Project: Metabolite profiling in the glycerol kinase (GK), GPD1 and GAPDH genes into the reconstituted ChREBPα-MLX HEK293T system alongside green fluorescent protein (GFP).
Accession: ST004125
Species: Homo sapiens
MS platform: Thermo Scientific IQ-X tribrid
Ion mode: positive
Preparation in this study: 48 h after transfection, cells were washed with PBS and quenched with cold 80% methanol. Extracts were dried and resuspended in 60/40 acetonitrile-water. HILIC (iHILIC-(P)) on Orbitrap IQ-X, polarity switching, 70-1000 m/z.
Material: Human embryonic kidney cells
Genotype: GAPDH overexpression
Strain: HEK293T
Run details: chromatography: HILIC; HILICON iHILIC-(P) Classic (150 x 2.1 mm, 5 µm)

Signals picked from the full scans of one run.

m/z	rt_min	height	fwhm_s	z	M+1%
198.209	8.97	7.5e4	22	2	28
309.166	8.97	7.3e4	11	-	-
174.076	8.97	6.4e4	8	-	-
360.141	8.97	6.0e4	8	-	-
204.134	8.97	4.7e4	8	-	-
193.064	8.97	4.5e4	9	-	-
934.362	8.97	4.1e4	6	-	-
190.119	8.97	3.8e4	6	-	-
310.114	8.99	5.9e5	8	1	12
492.009	8.99	3.6e5	8	1	10
243.027	8.99	3.3e5	8	-	-
272.053	8.99	2.5e5	8	1	31
261.038	8.99	1.7e5	6	-	-
219.006	8.99	1.0e5	8	-	-
185.116	8.99	9.5e4	19	2	21
513.978	8.99	9.5e4	8	-	-
237.016	8.99	9.3e4	9	-	-
365.113	8.99	7.4e4	12	-	-
273.132	8.99	6.6e4	6	-	-
291.065	8.99	5.8e4	6	-	-
105.074	8.99	5.2e4	48	-	-
171.006	8.99	4.7e4	8	-	-
229.097	8.99	4.4e4	47	-	-
920.347	8.99	4.0e4	6	-	-
429.111	8.99	4.0e4	6	-	-
271.183	8.99	3.7e4	25	-	-
212.106	8.99	3.4e4	36	-	-
789.130	9.02	2.4e5	9	1	31
303.048	9.04	2.4e5	8	1	10
348.141	9.04	9.8e4	6	-	-
307.033	9.04	7.0e4	8	-	-
327.086	9.04	4.2e4	6	-	-
262.051	9.07	3.9e5	27	-	-
605.019	9.07	1.8e5	9	1	13
567.063	9.07	1.7e5	8	1	19
809.012	9.07	1.4e5	6	1	20
97.029	9.07	1.3e5	8	-	-
589.045	9.07	1.1e5	9	1	18
352.093	9.07	7.0e4	16	-	-
323.091	9.07	6.9e4	8	-	-
274.972	9.07	6.4e4	8	-	-
219.098	9.07	5.7e4	27	-	-
292.983	9.07	5.6e4	8	-	-
436.150	9.07	4.0e4	5	-	-
273.037	9.10	2.5e5	13	1	8
134.045	9.10	2.0e5	8	-	-
177.051	9.10	1.7e5	9	-	-
291.119	9.10	1.7e5	9	1	12
291.048	9.10	3.5e4	8	-	-
219.134	9.10	3.4e4	8	-	-
277.103	9.12	2.3e5	8	-	-
132.079	9.12	9.4e4	20	-	-
504.967	9.12	8.0e4	8	-	-
206.056	9.12	4.5e4	14	-	-
318.041	9.15	2.2e5	8	-	-
482.997	9.15	1.5e5	9	-	-
500.024	9.15	1.4e5	8	-	-
265.633	9.15	4.3e4	6	-	-
236.164	9.15	4.2e4	9	-	-
431.178	9.15	4.2e4	9	-	-
99.055	9.18	2.3e5	48	-	-
190.108	9.18	2.0e5	30	-	-
158.154	9.18	1.5e5	59	-	-
100.112	9.18	1.3e5	48	-	-
306.077	9.18	1.1e5	24	-	-
338.102	9.18	9.7e4	6	-	-
234.077	9.18	7.7e4	16	-	-
172.116	9.18	7.1e4	48	-	-
463.096	9.18	7.1e4	8	-	-
207.124	9.18	6.9e4	51	-	-
903.650	9.18	6.8e4	6	-	-
167.082	9.18	6.8e4	81	-	-
112.087	9.18	6.2e4	45	-	-
290.146	9.18	5.7e4	8	-	-
117.066	9.18	5.5e4	65	-	-
388.032	9.18	5.5e4	6	-	-
294.091	9.18	5.0e4	13	-	-
346.048	9.18	4.7e4	11	-	-
332.075	9.18	4.4e4	14	-	-
903.568	9.18	4.2e4	13	-	-
977.369	9.18	3.9e4	9	-	-
933.060	9.18	3.9e4	13	-	-
250.988	9.18	3.4e4	25	-	-
291.130	9.23	2.5e5	8	-	-
152.057	9.23	5.1e4	8	-	-
464.193	9.23	3.9e4	9	-	-
174.896	9.23	3.5e4	9	-	-
364.066	9.25	4.3e5	8	1	10
538.084	9.25	7.8e4	8	-	-
266.056	9.25	6.4e4	28	-	-
417.163	9.28	1.0e5	14	1	17
766.547	9.28	6.3e4	17	-	-
426.092	9.28	4.2e4	6	-	-
348.141	9.31	3.5e5	8	1	14
766.778	9.31	1.6e5	8	-	-
906.192	9.31	1.1e5	11	-	-
334.125	9.31	9.8e4	8	-	-
311.971	9.31	6.1e4	8	-	-
767.087	9.31	5.0e4	11	-	-
295.997	9.31	5.0e4	8	-	-
996.409	9.31	4.7e4	11	-	-
996.508	9.31	4.6e4	14	-	-
132.083	9.31	4.2e4	9	-	-
228.117	9.31	3.4e4	22	-	-
830.509	9.33	2.9e5	11	-	-
158.027	9.33	2.1e5	8	-	-
830.426	9.33	2.0e5	11	3	109
905.918	9.33	1.8e5	9	-	-
830.843	9.33	1.7e5	9	-	-
830.342	9.33	1.5e5	11	3	132
906.009	9.33	1.2e5	11	-	-
905.736	9.33	1.1e5	9	-	-
766.624	9.33	1.0e5	9	-	-
375.116	9.33	8.4e4	8	-	-
767.010	9.33	6.7e4	8	-	-
712.152	9.33	6.5e4	9	-	-
442.966	9.33	5.9e4	8	-	-
711.866	9.33	5.6e4	6	-	-
352.093	9.33	5.5e4	11	-	-
996.611	9.33	5.2e4	11	-	-
905.646	9.33	5.0e4	11	-	-
311.091	9.33	4.8e4	8	-	-
996.307	9.33	4.5e4	9	-	-
362.120	9.33	4.5e4	6	-	-
272.154	9.33	4.5e4	6	-	-
426.992	9.33	4.2e4	6	-	-
906.374	9.33	4.0e4	14	-	-
114.071	9.33	3.9e4	27	-	-
712.225	9.33	3.4e4	11	-	-
225.016	9.36	4.2e5	8	-	-
261.037	9.36	3.1e5	9	1	7
830.593	9.36	2.9e5	11	-	-
88.112	9.36	2.9e5	17	-	-
243.027	9.36	2.8e5	8	-	-
127.039	9.36	2.8e5	8	-	-
278.064	9.36	1.9e5	6	-	-
207.006	9.36	1.5e5	8	-	-
98.984	9.36	1.4e5	8	-	-
766.855	9.36	1.4e5	9	-	-
442.148	9.36	1.3e5	8	1	16
228.089	9.36	1.1e5	24	-	-
766.702	9.36	1.1e5	14	-	-
427.096	9.36	9.1e4	8	-	-
766.470	9.36	7.6e4	8	-	-
333.059	9.36	6.6e4	8	-	-
298.994	9.36	6.4e4	8	-	-
347.092	9.36	5.7e4	6	-	-
377.168	9.36	4.8e4	6	-	-
283.020	9.36	4.6e4	8	-	-
712.296	9.36	4.1e4	12	-	-
109.029	9.36	3.5e4	6	-	-
905.827	9.38	1.5e5	9	-	-
295.151	9.38	8.5e4	14	-	-
766.933	9.38	7.8e4	15	-	-
830.927	9.38	7.7e4	14	-	-
145.097	9.38	7.3e4	9	-	-
906.283	9.38	6.3e4	14	-	-
212.107	9.38	3.5e4	35	-	-
337.173	9.41	5.1e5	8	1	14
327.597	9.41	3.3e5	8	2	30
319.114	9.41	2.3e5	8	-	-
830.259	9.41	1.1e5	12	-	-
906.101	9.41	1.0e5	14	-	-
481.107	9.41	9.0e4	12	1	20
790.003	9.41	5.8e4	6	-	-
768.034	9.41	5.4e4	6	-	-
192.033	9.41	4.3e4	12	-	-
654.187	9.44	2.8e5	9	1	30
195.977	9.44	9.1e4	8	-	-
750.071	9.44	4.2e4	8	-	-
772.040	9.44	3.3e4	8	-	-
547.000	9.46	4.1e5	9	1	20
545.954	9.46	3.3e5	8	1	14
586.978	9.46	3.0e5	8	1	14
97.991	9.46	2.5e5	9	-	-
139.018	9.46	2.2e5	9	-	-
627.950	9.46	1.8e5	11	1	22
309.166	9.46	1.7e5	11	1	12
567.929	9.46	1.3e5	11	1	25
141.051	9.46	1.3e5	9	-	-
592.970	9.46	1.0e5	8	1	40
124.041	9.46	9.1e4	11	-	-
589.011	9.46	9.0e4	8	1	35
100.024	9.46	7.7e4	9	-	-
127.000	9.46	7.4e4	9	-	-
127.003	9.46	6.1e4	9	-	-
165.051	9.46	6.0e4	11	-	-
633.996	9.46	5.6e4	6	-	-
547.983	9.46	4.4e4	6	-	-
132.492	9.46	4.3e4	8	-	-
148.036	9.46	3.6e4	9	-	-
608.948	9.46	3.6e4	6	-	-
132.495	9.46	3.4e4	6	-	-
551.955	9.49	1.1e5	12	1	20
134.045	9.49	9.6e4	7	-	-
82.014	9.49	7.2e4	12	-	-
395.088	9.51	4.8e5	9	1	11
172.061	9.51	2.1e5	7	-	-
203.007	9.51	3.8e4	15	-	-
104.117	9.51	3.5e4	14	-	-
104.111	9.54	4.6e5	12	-	-
104.102	9.54	1.4e5	12	-	-
104.114	9.54	9.6e4	9	-	-
104.115	9.54	9.4e4	12	-	-
133.074	9.54	7.2e4	12	-	-
146.118	9.54	6.0e4	11	-	-
812.094	9.54	5.4e4	8	-	-
715.966	9.54	5.0e4	8	-	-
126.022	9.54	4.1e4	8	-	-
104.103	9.56	3.4e5	8	-	-
428.037	9.56	2.9e5	20	1	14
287.088	9.56	2.4e5	6	1	10
104.104	9.56	2.3e5	11	-	-
104.112	9.56	1.8e5	12	-	-
263.088	9.56	1.2e5	8	-	-
323.091	9.56	9.1e4	9	-	-
269.077	9.56	7.3e4	8	-	-
158.045	9.56	6.9e4	9	-	-
834.065	9.56	6.6e4	9	-	-
241.082	9.56	4.8e4	8	-	-
304.026	9.56	4.1e4	8	-	-
327.080	9.59	4.0e5	8	-	-
247.094	9.59	3.2e5	32	-	-
348.071	9.59	2.8e5	29	1	15
105.104	9.59	2.3e5	11	-	-
250.051	9.59	1.5e5	6	-	-
292.010	9.59	1.1e5	6	-	-
340.081	9.59	1.1e5	8	-	-
408.162	9.59	9.9e4	6	-	-
273.999	9.59	5.8e4	6	-	-
266.056	9.59	4.6e4	6	-	-
250.082	9.59	4.5e4	5	-	-
264.054	9.59	3.7e4	11	-	-
744.083	9.61	4.7e5	8	1	27
104.110	9.61	4.4e5	12	-	-
90.091	9.61	3.4e5	184	-	-
262.051	9.61	2.1e5	26	-	-
182.085	9.61	6.9e4	11	-	-
352.093	9.61	6.5e4	17	-	-
509.155	9.61	4.3e4	6	-	-
396.141	9.61	4.3e4	9	-	-
334.036	9.61	4.0e4	8	-	-
337.053	9.61	3.6e4	5	-	-
296.499	9.64	4.3e4	6	3	37
104.116	9.64	4.2e4	12	-	-
145.134	9.64	3.4e4	63	-	-
187.000	9.66	3.3e4	11	-	-
134.045	9.69	2.2e5	6	-	-
291.083	9.69	1.8e5	6	-	-
645.132	9.69	1.2e5	8	1	29
174.887	9.69	8.6e4	9	-	-
288.067	9.69	7.4e4	8	-	-
158.913	9.69	6.4e4	8	-	-
441.982	9.69	5.8e4	8	-	-
329.039	9.69	5.0e4	6	-	-
294.836	9.69	3.7e4	8	-	-
202.997	9.69	3.5e4	6	-	-
444.032	9.71	5.0e5	8	1	11
590.090	9.71	2.2e5	9	1	21
306.077	9.71	1.4e5	14	-	-
230.104	9.71	1.3e5	88	-	-
248.077	9.71	9.7e4	12	-	-
228.111	9.71	7.1e4	22	-	-
194.085	9.74	2.9e5	68	-	-
228.087	9.74	9.8e4	81	-	-
112.051	9.74	9.6e4	13	-	-
978.352	9.74	3.2e4	8	-	-
90.055	9.77	5.0e5	42	-	-
259.093	9.77	3.4e5	9	1	11
262.140	9.79	4.8e4	8	-	-
315.060	9.79	4.3e4	6	-	-
156.077	9.82	2.6e5	14	1	7
290.147	9.82	1.8e5	8	-	-
266.056	9.82	1.0e5	14	-	-
250.082	9.82	8.3e4	9	-	-
132.080	9.82	5.9e4	14	-	-
408.145	9.82	4.4e4	8	-	-
89.071	9.82	4.1e4	23	-	-
114.070	9.82	3.7e4	31	-	-
617.825	9.85	5.7e5	9	2	53
823.932	9.85	2.5e5	8	-	-
705.798	9.85	2.4e5	9	1	48
301.044	9.85	1.8e5	8	-	-
234.077	9.85	1.4e5	14	-	-
988.315	9.85	1.3e5	8	-	-
309.166	9.85	1.3e5	11	-	-
287.028	9.85	1.2e5	8	-	-
399.146	9.85	1.1e5	11	1	14
198.209	9.85	1.1e5	22	2	26
285.070	9.85	1.1e5	6	-	-
987.915	9.85	9.8e4	8	-	-
618.577	9.85	9.0e4	9	-	-
823.263	9.85	8.7e4	8	1	65
271.054	9.85	6.7e4	5	-	-
988.716	9.85	5.2e4	8	-	-
283.123	9.85	4.7e4	39	-	-
705.941	9.87	5.2e5	9	1	11
618.201	9.87	4.9e5	9	-	-
706.371	9.87	4.6e5	9	-	-
706.514	9.87	4.4e5	6	-	-
823.597	9.87	3.9e5	8	-	-
823.430	9.87	3.2e5	9	3	88
617.699	9.87	2.4e5	9	1	18
635.142	9.87	1.8e5	8	1	24
706.658	9.87	1.7e5	9	-	-
618.451	9.87	1.4e5	9	-	-
988.516	9.87	8.6e4	8	-	-
988.115	9.87	8.5e4	8	-	-
355.020	9.87	5.7e4	6	-	-
231.062	9.87	5.6e4	8	-	-
228.083	9.87	4.1e4	9	-	-
277.095	9.87	3.9e4	17	-	-
250.051	9.90	3.6e5	14	1	7
651.116	9.90	2.3e5	8	1	21
242.628	9.90	8.8e4	11	-	-
242.657	9.90	8.6e4	11	-	-
421.175	9.90	3.9e4	14	-	-
153.289	9.90	3.8e4	6	-	-
327.086	9.90	3.5e4	6	-	-
258.151	9.92	9.2e4	9	-	-
242.631	9.92	8.2e4	11	-	-
948.712	9.92	6.7e4	8	-	-
249.650	9.92	3.7e4	8	-	-
948.211	9.92	3.4e4	6	1	68
746.100	9.95	4.4e5	8	1	28
287.981	9.95	1.4e5	11	-	-
394.129	9.95	1.3e5	8	-	-
948.461	9.95	5.9e4	8	2	67
286.033	9.95	4.7e4	6	-	-
274.041	9.97	5.0e5	8	1	18
279.687	9.97	3.3e5	12	2	28
248.077	9.97	1.1e5	8	-	-
297.057	9.97	1.0e5	9	-	-
260.186	9.97	9.3e4	23	-	-
293.987	9.97	5.1e4	9	-	-
131.118	9.97	4.7e4	23	-	-
768.071	9.97	3.6e4	6	-	-
380.113	10.00	4.1e5	9	1	14
123.040	10.00	4.0e5	20	1	11
215.017	10.00	3.5e5	8	-	-
407.032	10.00	3.3e5	8	1	25
272.008	10.00	8.7e4	8	-	-
444.988	10.00	7.2e4	6	-	-
141.051	10.00	7.0e4	20	-	-
467.998	10.00	6.7e4	9	-	-
210.061	10.00	4.8e4	8	-	-
489.967	10.00	4.3e4	8	-	-
265.099	10.00	3.8e4	15	-	-
278.013	10.00	3.6e4	9	-	-
312.981	10.00	3.4e4	8	-	-
100.112	10.02	3.6e5	20	1	6
144.048	10.05	4.3e5	14	1	5
259.022	10.05	2.0e5	8	-	-
277.032	10.05	7.7e4	8	-	-
252.973	10.05	5.4e4	11	-	-
268.946	10.05	4.1e4	9	-	-
451.150	10.08	8.5e4	12	1	16
139.098	10.08	7.3e4	20	-	-
166.073	10.08	5.8e4	9	-	-
265.125	10.08	3.6e4	11	-	-
414.101	10.08	3.6e4	8	-	-
163.098	10.10	6.9e4	20	-	-
698.973	10.10	3.4e4	11	-	-
709.936	10.13	1.8e5	9	-	-
710.079	10.13	1.6e5	9	-	-
709.793	10.13	1.5e5	9	-	-
710.223	10.13	1.2e5	9	-	-
372.036	10.13	1.2e5	9	-	-
310.009	10.13	1.0e5	8	-	-
828.091	10.13	8.9e4	11	3	78
827.924	10.13	6.8e4	6	3	165
709.650	10.13	6.8e4	8	-	-
710.366	10.13	6.5e4	9	-	-
292.983	10.13	5.4e4	6	-	-
621.320	10.13	4.9e4	14	-	-
621.571	10.13	4.8e4	8	-	-
538.896	10.13	4.8e4	8	-	-
710.509	10.13	4.6e4	9	-	-
257.150	10.13	4.4e4	83	-	-
621.195	10.13	4.2e4	8	2	49
140.082	10.13	4.1e4	22	-	-
524.957	10.15	6.0e5	8	1	20
547.973	10.15	3.5e5	8	1	22
523.973	10.15	3.0e5	8	1	16
97.991	10.15	1.3e5	20	-	-
522.932	10.15	1.1e5	13	1	11
139.018	10.15	8.9e4	22	-	-
968.945	10.15	7.2e4	8	-	-
134.118	10.15	5.4e4	13	-	-
100.024	10.15	4.5e4	20	-	-
563.950	10.15	4.0e4	6	-	-
621.446	10.15	3.7e4	11	-	-
82.014	10.15	3.2e4	22	-	-
606.086	10.18	5.1e5	9	1	19
239.139	10.18	1.6e5	111	1	13
990.915	10.18	1.5e5	8	1	35
928.001	10.18	6.5e4	8	1	22
544.902	10.18	5.4e4	11	-	-
400.245	10.18	4.8e4	48	-	-
365.208	10.18	4.2e4	91	-	-
